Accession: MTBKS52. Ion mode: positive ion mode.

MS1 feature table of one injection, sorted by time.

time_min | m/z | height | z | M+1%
17.63 | 469.932 | 2.8e1 | - | -
17.63 | 599.537 | 2.2e1 | - | -
17.63 | 304.982 | 1.5e1 | - | -
17.64 | 634.628 | 4.6e1 | - | -
17.64 | 662.650 | 4.1e1 | - | -
17.64 | 603.564 | 3.4e1 | - | -
17.64 | 522.506 | 2.4e1 | - | -
17.64 | 766.733 | 1.4e1 | - | -
17.64 | 511.502 | 1.3e1 | - | -
17.64 | 519.450 | 1.2e1 | - | -
17.65 | 664.673 | 4.1e1 | - | -
17.65 | 634.884 | 3.6e1 | - | -
17.65 | 770.846 | 2.5e1 | - | -
17.65 | 573.505 | 2.1e1 | - | -
17.65 | 719.655 | 1.0e1 | - | -
17.66 | 495.864 | 1.2e1 | - | -
17.66 | 538.533 | 3.3e1 | - | -
17.66 | 536.525 | 2.7e1 | - | -
17.66 | 129.988 | 2.6e1 | - | -
17.66 | 549.523 | 2.0e1 | - | -
17.66 | 655.592 | 1.9e1 | - | -
17.66 | 518.473 | 1.4e1 | - | -
17.66 | 102.088 | 1.3e1 | - | -
17.66 | 229.142 | 1.3e1 | - | -
17.66 | 250.179 | 1.2e1 | - | -
17.67 | 604.578 | 4.4e1 | - | -
17.67 | 634.876 | 3.4e1 | - | -
17.67 | 561.515 | 2.6e1 | - | -
17.67 | 802.798 | 2.3e1 | - | -
17.67 | 524.512 | 2.0e1 | - | -
17.68 | 576.545 | 4.0e1 | - | -
17.68 | 690.689 | 3.8e1 | - | -
17.68 | 498.496 | 1.7e1 | - | -
17.68 | 339.346 | 1.7e1 | - | -
17.68 | 724.672 | 1.5e1 | - | -
17.69 | 554.571 | 3.9e1 | - | -
17.69 | 660.638 | 3.5e1 | - | -
17.69 | 401.940 | 2.5e1 | - | -
17.69 | 585.528 | 2.0e1 | - | -
17.69 | 659.628 | 1.8e1 | - | -
17.69 | 610.479 | 1.8e1 | - | -
17.69 | 611.633 | 1.6e1 | - | -
17.69 | 504.455 | 1.6e1 | - | -
17.69 | 509.494 | 1.3e1 | - | -
17.69 | 511.509 | 1.3e1 | - | -
17.70 | 596.612 | 3.8e1 | - | -
17.70 | 577.550 | 3.2e1 | - | -
17.70 | 586.526 | 1.5e1 | - | -
17.71 | 617.580 | 4.4e1 | - | -
17.71 | 538.539 | 4.1e1 | - | -
17.71 | 676.664 | 3.8e1 | - | -
17.71 | 273.176 | 3.3e1 | - | -
17.72 | 619.594 | 4.4e1 | - | -
17.72 | 674.642 | 3.3e1 | - | -
17.72 | 589.549 | 3.3e1 | - | -
17.72 | 642.592 | 2.6e1 | - | -
17.72 | 693.742 | 1.5e1 | - | -
17.72 | 124.090 | 1.2e1 | - | -
17.72 | 259.147 | 1.1e1 | - | -
17.72 | 605.578 | 3.5e1 | - | -
17.72 | 645.628 | 3.1e1 | - | -
17.72 | 631.600 | 3.0e1 | - | -
17.72 | 637.640 | 2.9e1 | - | -
17.72 | 551.541 | 2.5e1 | - | -
17.72 | 713.673 | 7.1e0 | - | -
17.73 | 577.537 | 3.5e1 | - | -
17.73 | 539.532 | 2.9e1 | - | -
17.73 | 217.110 | 2.1e1 | - | -
17.73 | 145.983 | 2.1e1 | - | -
17.73 | 521.481 | 1.8e1 | - | -
17.73 | 569.493 | 1.3e1 | - | -
17.74 | 552.551 | 4.5e1 | - | -
17.74 | 573.518 | 2.6e1 | - | -
17.74 | 670.622 | 2.4e1 | - | -
17.74 | 506.460 | 2.3e1 | - | -
17.74 | 587.532 | 2.2e1 | - | -
17.74 | 326.879 | 2.0e1 | - | -
17.74 | 525.515 | 2.0e1 | - | -
17.74 | 102.124 | 1.2e1 | - | -
17.74 | 229.150 | 1.1e1 | - | -
17.75 | 604.591 | 4.3e1 | - | -
17.75 | 638.659 | 3.6e1 | - | -
17.75 | 588.547 | 3.5e1 | - | -
17.75 | 643.585 | 2.7e1 | - | -
17.75 | 147.988 | 1.1e1 | - | -
17.76 | 582.579 | 4.2e1 | - | -
17.76 | 662.657 | 3.8e1 | - | -
17.76 | 633.617 | 2.8e1 | - | -
17.76 | 482.834 | 7.1e0 | - | -
17.77 | 621.611 | 3.8e1 | - | -
17.77 | 536.528 | 3.2e1 | - | -
17.77 | 597.614 | 2.5e1 | - | -
17.77 | 655.587 | 2.1e1 | - | -
17.77 | 496.482 | 1.4e1 | - | -
17.77 | 595.590 | 3.6e1 | - | -
17.77 | 609.613 | 3.6e1 | - | -
17.77 | 519.474 | 1.6e1 | - | -
17.78 | 646.622 | 3.9e1 | - | -
17.78 | 129.992 | 3.1e1 | - | -
17.78 | 797.658 | 3.0e1 | - | -
17.78 | 197.976 | 1.2e1 | - | -
17.78 | 481.460 | 1.0e1 | - | -
17.81 | 664.682 | 3.6e1 | - | -
17.81 | 651.635 | 2.9e1 | - | -
17.82 | 107.963 | 2.4e1 | - | -
17.82 | 639.652 | 2.0e1 | - | -
17.83 | 104.509 | 2.7e1 | - | -
17.83 | 201.978 | 3.6e1 | - | -
17.83 | 108.963 | 2.2e1 | - | -
17.84 | 148.968 | 1.9e1 | - | -
17.84 | 163.993 | 1.6e1 | - | -
17.85 | 139.471 | 1.6e1 | - | -
17.86 | 199.992 | 3.1e1 | - | -
17.86 | 592.669 | 1.9e1 | - | -
17.87 | 446.726 | 3.0e1 | - | -
17.87 | 131.979 | 1.5e1 | - | -
17.88 | 370.839 | 4.1e1 | - | -
17.88 | 133.931 | 3.4e1 | - | -
17.89 | 293.862 | 4.4e1 | - | -
17.89 | 115.970 | 3.1e1 | - | -
17.89 | 459.734 | 8.8e0 | - | -
17.89 | 167.994 | 7.1e0 | - | -
17.89 | 320.879 | 7.1e0 | - | -
17.89 | 102.012 | 6.7e0 | - | -
17.90 | 273.899 | 1.0e1 | - | -
17.91 | 153.992 | 1.6e1 | - | -
17.91 | 124.961 | 1.6e1 | - | -
17.91 | 430.747 | 1.0e1 | - | -
17.92 | 153.001 | 1.9e1 | - | -
17.92 | 204.970 | 9.0e0 | - | -
17.93 | 110.521 | 3.7e1 | - | -
17.93 | 129.954 | 1.7e1 | - | -
17.94 | 256.891 | 3.2e1 | - | -
17.94 | 361.802 | 1.2e1 | - | -
17.94 | 122.968 | 1.1e1 | - | -
17.94 | 105.965 | 9.1e0 | - | -
17.94 | 521.739 | 8.1e0 | - | -
17.94 | 332.899 | 5.1e0 | - | -
17.94 | 512.825 | 3.8e1 | - | -
17.95 | 131.967 | 1.5e1 | - | -
17.95 | 208.423 | 1.4e1 | - | -
17.95 | 404.800 | 1.0e1 | - | -
17.96 | 144.988 | 3.8e1 | - | -
17.96 | 512.833 | 3.3e1 | - | -
17.96 | 492.826 | 1.0e1 | - | -
17.97 | 131.975 | 2.0e1 | - | -
17.97 | 187.960 | 1.7e1 | - | -
17.98 | 276.901 | 3.2e1 | - | -
17.98 | 129.959 | 2.0e1 | - | -
17.98 | 218.872 | 1.3e1 | - | -
17.99 | 180.994 | 1.4e1 | - | -
17.99 | 109.024 | 1.7e1 | - | -
17.99 | 206.427 | 1.3e1 | - | -
17.99 | 100.011 | 7.1e0 | - | -
18.00 | 480.730 | 3.7e1 | - | -
18.00 | 138.993 | 2.1e1 | - | -
18.00 | 291.859 | 1.4e1 | - | -
18.00 | 478.744 | 1.0e1 | - | -
18.00 | 426.793 | 5.1e0 | - | -
18.01 | 238.375 | 1.5e1 | - | -
18.01 | 127.459 | 1.4e1 | - | -
18.01 | 510.832 | 1.1e1 | - | -
18.01 | 365.783 | 9.1e0 | - | -
18.01 | 186.427 | 8.1e0 | - | -
18.02 | 242.900 | 2.1e1 | - | -
18.02 | 334.803 | 1.9e1 | - | -
18.02 | 185.915 | 9.0e0 | - | -
18.02 | 373.806 | 7.1e0 | - | -
18.03 | 217.868 | 1.7e1 | - | -
18.03 | 160.970 | 1.3e1 | - | -
18.04 | 100.016 | 7.1e0 | - | -
18.04 | 496.716 | 5.1e0 | - | -
18.05 | 364.797 | 1.4e1 | - | -
18.05 | 514.836 | 5.1e0 | - | -
18.05 | 392.799 | 4.6e0 | - | -
18.05 | 285.900 | 2.1e1 | - | -
18.05 | 570.729 | 8.1e0 | - | -
18.05 | 236.949 | 7.2e0 | - | -
18.05 | 439.814 | 5.1e0 | - | -
18.06 | 509.722 | 3.8e1 | - | -
18.06 | 146.977 | 1.6e1 | - | -
18.08 | 256.893 | 3.1e1 | - | -
18.08 | 289.910 | 9.6e0 | - | -
18.08 | 124.954 | 7.9e0 | - | -
18.10 | 143.964 | 4.2e1 | - | -
18.10 | 126.968 | 1.9e1 | - | -
18.10 | 105.957 | 7.1e0 | - | -
18.10 | 200.421 | 7.1e0 | - | -
18.10 | 481.728 | 2.3e1 | - | -
18.10 | 169.982 | 2.1e1 | - | -
18.11 | 453.791 | 3.3e1 | - | -
18.11 | 480.724 | 2.8e1 | - | -
18.11 | 523.730 | 6.1e0 | - | -
18.12 | 131.972 | 2.2e1 | - | -
18.12 | 365.791 | 9.1e0 | - | -
18.12 | 141.867 | 6.1e0 | - | -
18.13 | 116.973 | 6.1e0 | - | -
18.14 | 318.798 | 2.6e1 | - | -
18.14 | 169.977 | 2.0e1 | - | -
18.14 | 151.951 | 1.2e1 | - | -
18.14 | 193.932 | 1.1e1 | - | -
18.14 | 455.781 | 8.1e0 | - | -
18.15 | 137.981 | 8.1e0 | - | -
18.15 | 185.997 | 7.1e0 | - | -
18.16 | 241.886 | 3.3e1 | - | -
18.16 | 140.959 | 1.9e1 | - | -
18.16 | 145.932 | 4.1e1 | - | -
18.16 | 259.898 | 3.6e1 | - | -
18.16 | 415.751 | 1.1e1 | - | -
18.16 | 108.964 | 8.1e0 | - | -
18.17 | 244.871 | 2.5e1 | - | -
18.17 | 126.973 | 1.3e1 | - | -
18.17 | 254.879 | 9.1e0 | - | -
18.17 | 102.015 | 7.1e0 | - | -
18.17 | 464.725 | 6.1e0 | - | -
18.18 | 145.959 | 1.7e1 | - | -
18.19 | 115.973 | 3.9e1 | - | -
18.19 | 247.872 | 2.3e1 | - | -
18.19 | 125.973 | 7.1e0 | - | -
18.19 | 581.666 | 6.1e0 | - | -
18.20 | 117.965 | 8.9e0 | - | -
18.20 | 230.886 | 8.1e0 | - | -
18.20 | 137.970 | 6.2e0 | - | -
18.21 | 361.799 | 1.2e1 | - | -
18.21 | 310.841 | 5.1e0 | - | -
18.21 | 143.962 | 4.4e1 | - | -
18.21 | 481.736 | 7.5e0 | - | -
18.21 | 365.801 | 5.1e0 | - | -
18.23 | 300.899 | 8.0e0 | - | -
18.24 | 276.897 | 2.5e1 | - | -
18.24 | 155.984 | 5.9e0 | - | -
18.24 | 100.933 | 5.1e0 | - | -
18.25 | 171.998 | 1.3e1 | - | -
18.25 | 108.964 | 7.1e0 | - | -
18.25 | 105.959 | 5.1e0 | - | -
18.26 | 185.927 | 6.4e0 | - | -
18.27 | 147.963 | 9.7e0 | - | -
18.27 | 163.945 | 8.1e0 | - | -
18.27 | 303.890 | 2.1e1 | - | -
18.28 | 110.019 | 3.1e1 | - | -
18.28 | 112.015 | 7.1e0 | - | -
18.30 | 145.932 | 2.9e1 | - | -
18.30 | 234.946 | 7.1e0 | - | -
18.31 | 272.864 | 5.1e0 | - | -
18.33 | 408.798 | 3.3e1 | - | -
18.33 | 115.969 | 2.8e1 | - | -
18.33 | 525.698 | 5.1e0 | - | -
18.34 | 256.897 | 1.5e1 | - | -
18.36 | 260.880 | 8.1e0 | - | -
18.36 | 247.873 | 5.1e0 | - | -
18.37 | 112.957 | 1.5e1 | - | -
18.37 | 112.015 | 6.1e0 | - | -
18.39 | 111.967 | 2.1e1 | - | -
18.39 | 100.935 | 9.4e0 | - | -
18.40 | 110.978 | 4.1e0 | - | -
18.41 | 135.948 | 1.4e1 | - | -
18.41 | 301.887 | 6.1e0 | - | -
18.42 | 154.995 | 2.4e1 | - | -
18.42 | 101.971 | 5.1e0 | - | -
18.43 | 236.942 | 1.0e1 | - | -
18.43 | 305.903 | 9.1e0 | - | -
18.43 | 406.796 | 6.1e0 | - | -
18.43 | 131.933 | 8.7e0 | - | -
18.44 | 159.969 | 3.0e1 | - | -
18.44 | 111.973 | 2.6e1 | - | -
18.44 | 110.019 | 1.0e1 | - | -
18.44 | 155.980 | 5.4e0 | - | -
18.46 | 111.018 | 7.1e0 | - | -
18.46 | 101.965 | 4.2e0 | - | -
18.47 | 142.967 | 3.8e1 | - | -
18.49 | 143.964 | 4.4e1 | - | -
18.50 | 117.938 | 2.4e1 | - | -
18.51 | 186.965 | 3.8e1 | - | -
18.51 | 262.870 | 1.2e1 | - | -
18.52 | 287.898 | 1.8e1 | - | -
18.53 | 114.971 | 1.7e1 | - | -
18.53 | 146.939 | 1.2e1 | - | -
18.54 | 186.960 | 3.8e1 | - | -
18.55 | 135.951 | 1.9e1 | - | -
18.56 | 241.885 | 1.2e1 | - | -
18.57 | 118.947 | 3.1e1 | - | -
18.58 | 154.969 | 1.2e1 | - | -
18.58 | 193.929 | 1.1e1 | - | -
18.60 | 258.887 | 3.8e1 | - | -
18.62 | 107.949 | 1.2e1 | - | -
18.62 | 131.930 | 5.0e0 | - | -
18.63 | 145.935 | 3.6e1 | - | -
18.63 | 263.872 | 1.9e1 | - | -
18.63 | 100.929 | 1.2e1 | - | -
18.64 | 159.970 | 2.3e1 | - | -
18.64 | 275.892 | 7.1e0 | - | -
18.65 | 241.890 | 1.1e1 | - | -
18.65 | 102.014 | 4.1e0 | - | -
18.65 | 100.509 | 4.1e0 | - | -
18.66 | 142.965 | 4.0e1 | - | -
18.66 | 111.970 | 8.0e0 | - | -
18.68 | 126.968 | 8.4e0 | - | -
18.69 | 184.982 | 1.1e1 | - | -
18.69 | 144.957 | 7.1e0 | - | -
18.70 | 140.994 | 6.8e0 | - | -
18.70 | 161.973 | 6.1e0 | - | -
18.70 | 111.027 | 1.0e1 | - | -
18.70 | 100.938 | 8.1e0 | - | -
18.73 | 241.885 | 1.5e1 | - | -
18.74 | 143.964 | 3.5e1 | - | -
18.74 | 146.944 | 1.7e1 | - | -
18.76 | 259.887 | 8.1e0 | - | -
18.76 | 246.875 | 2.1e1 | - | -
18.77 | 258.891 | 3.0e1 | - | -
18.77 | 408.788 | 1.6e1 | - | -
18.79 | 107.953 | 2.2e1 | - | -
18.80 | 139.966 | 2.5e1 | - | -
18.81 | 135.947 | 3.0e1 | - | -
18.81 | 145.936 | 3.8e1 | - | -
18.82 | 143.959 | 2.7e1 | - | -
18.83 | 118.945 | 4.4e1 | - | -
18.83 | 363.794 | 6.1e0 | - | -
18.84 | 139.962 | 2.2e1 | - | -
18.86 | 100.931 | 1.4e1 | - | -
18.86 | 131.930 | 5.1e0 | - | -
18.87 | 263.867 | 1.7e1 | - | -
18.87 | 195.918 | 8.1e0 | - | -
18.87 | 143.965 | 3.0e1 | - | -
18.87 | 114.962 | 1.7e1 | - | -
18.87 | 193.924 | 7.1e0 | - | -
18.88 | 111.033 | 7.6e0 | - | -
18.89 | 140.998 | 6.1e0 | - | -
18.91 | 126.962 | 6.1e0 | - | -
18.92 | 145.935 | 3.2e1 | - | -
18.92 | 146.940 | 1.7e1 | - | -
18.92 | 130.966 | 3.2e1 | - | -
18.92 | 114.968 | 1.3e1 | - | -
18.92 | 149.952 | 7.1e0 | - | -
18.92 | 101.971 | 5.5e0 | - | -
18.92 | 102.021 | 4.1e0 | - | -
18.93 | 262.864 | 1.3e1 | - | -
18.93 | 116.955 | 6.1e0 | - | -
18.96 | 117.941 | 3.0e1 | - | -
18.97 | 102.089 | 6.2e0 | - | -
18.98 | 128.951 | 4.3e1 | - | -
18.98 | 143.960 | 3.3e1 | - | -
18.99 | 142.970 | 1.9e1 | - | -
19.00 | 135.947 | 2.8e1 | - | -
19.00 | 158.000 | 7.1e0 | - | -
19.00 | 141.006 | 6.1e0 | - | -
19.01 | 163.946 | 1.9e1 | - | -
19.01 | 146.940 | 1.8e1 | - | -
19.01 | 107.953 | 1.7e1 | - | -
19.01 | 156.969 | 8.1e0 | - | -
19.03 | 100.936 | 1.1e1 | - | -
19.03 | 151.959 | 5.1e0 | - | -
19.03 | 130.972 | 4.7e1 | - | -
19.03 | 186.961 | 3.0e1 | - | -
19.03 | 135.946 | 2.7e1 | - | -
19.04 | 117.937 | 3.4e1 | - | -
19.04 | 142.965 | 2.3e1 | - | -
19.04 | 101.939 | 4.1e0 | - | -
19.06 | 102.018 | 5.1e0 | - | -
19.07 | 101.967 | 8.1e0 | - | -
19.08 | 145.932 | 3.5e1 | - | -
19.09 | 128.953 | 4.1e1 | - | -
19.12 | 241.886 | 9.9e0 | - | -
19.13 | 107.954 | 2.0e1 | - | -
19.14 | 143.964 | 2.9e1 | - | -
19.15 | 112.955 | 5.1e0 | - | -
19.16 | 146.940 | 1.2e1 | - | -
19.17 | 195.909 | 5.1e0 | - | -
19.18 | 303.890 | 9.1e0 | - | -
19.18 | 128.032 | 5.1e0 | - | -
19.19 | 145.936 | 4.1e1 | - | -
19.20 | 100.933 | 9.4e0 | - | -
19.20 | 112.955 | 5.1e0 | - | -
19.20 | 126.966 | 4.4e0 | - | -
19.21 | 111.974 | 5.0e0 | - | -
19.22 | 142.958 | 1.6e1 | - | -
19.25 | 140.965 | 5.5e0 | - | -
19.25 | 143.962 | 2.8e1 | - | -
19.25 | 146.938 | 1.7e1 | - | -
19.26 | 186.959 | 2.5e1 | - | -
19.26 | 163.945 | 1.6e1 | - | -
19.28 | 114.973 | 8.1e0 | - | -
19.28 | 241.889 | 7.1e0 | - | -
19.31 | 126.955 | 6.1e0 | - | -
19.32 | 144.958 | 7.5e0 | - | -
19.33 | 115.952 | 8.1e0 | - | -
19.33 | 106.991 | 4.1e0 | - | -
19.36 | 135.950 | 3.2e1 | - | -
19.36 | 159.966 | 1.2e1 | - | -
19.36 | 184.988 | 6.3e0 | - | -
19.36 | 185.982 | 4.4e0 | - | -
19.38 | 142.968 | 1.2e1 | - | -
19.40 | 111.983 | 5.3e0 | - | -
19.42 | 107.949 | 1.1e1 | - | -
19.42 | 184.977 | 6.1e0 | - | -
19.42 | 159.962 | 9.1e0 | - | -
19.42 | 246.861 | 6.1e0 | - | -
19.43 | 195.922 | 9.8e0 | - | -
19.44 | 154.963 | 5.1e0 | - | -
19.45 | 126.972 | 5.1e0 | - | -
